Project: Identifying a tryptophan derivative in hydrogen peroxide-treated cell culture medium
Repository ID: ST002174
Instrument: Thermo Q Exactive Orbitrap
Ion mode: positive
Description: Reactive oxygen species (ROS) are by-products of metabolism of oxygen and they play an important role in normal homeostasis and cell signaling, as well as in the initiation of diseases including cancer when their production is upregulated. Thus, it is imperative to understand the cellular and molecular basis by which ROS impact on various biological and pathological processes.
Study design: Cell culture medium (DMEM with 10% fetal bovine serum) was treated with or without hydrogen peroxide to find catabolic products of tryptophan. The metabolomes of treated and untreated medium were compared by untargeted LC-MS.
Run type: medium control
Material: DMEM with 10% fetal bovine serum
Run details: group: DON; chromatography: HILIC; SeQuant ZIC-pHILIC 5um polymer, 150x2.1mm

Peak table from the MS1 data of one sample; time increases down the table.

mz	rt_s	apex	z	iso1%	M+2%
310.258	10	2.7e5	-	-	-
139.119	10	2.4e5	-	-	-
96.045	10	1.7e5	-	-	-
138.091	10	1.2e5	-	-	-
88.113	10	1.1e5	-	-	-
610.183	10	9.2e4	1	50	26
124.076	10	9.0e4	-	-	-
207.158	10	8.8e4	-	-	-
140.107	10	7.8e4	-	-	-
83.047	10	6.7e4	-	-	-
158.096	10	6.1e4	-	-	-
194.117	10	5.1e4	-	-	-
90.077	10	4.4e4	-	-	-
104.107	10	4.3e4	-	-	-
199.180	12	4.2e5	1	9	-
130.159	12	2.7e5	-	-	-
125.071	12	1.7e5	-	-	-
111.056	12	1.4e5	-	-	-
151.096	12	7.7e4	-	-	-
282.190	12	5.8e4	-	-	-
193.143	12	5.0e4	-	-	-
230.138	12	4.8e4	-	-	-
218.153	12	4.4e4	-	-	-
180.044	12	4.0e4	-	-	-
213.148	12	3.8e4	-	-	-
168.122	12	3.8e4	-	-	-
230.174	12	3.6e4	-	-	-
202.143	14	1.9e5	1	9	-
167.106	14	1.8e5	1	7	-
216.159	14	4.6e4	-	-	-
181.122	14	4.3e4	-	-	-
74.085	15	5.8e4	-	-	-
102.092	16	2.5e5	1	4	-
185.117	16	7.5e4	-	-	-
97.065	19	3.7e4	-	-	-
536.164	20	9.6e4	1	40	27
95.086	20	4.1e4	-	-	-
123.055	22	1.6e5	-	-	-
86.061	22	1.1e5	-	-	-
228.231	22	5.7e4	-	-	-
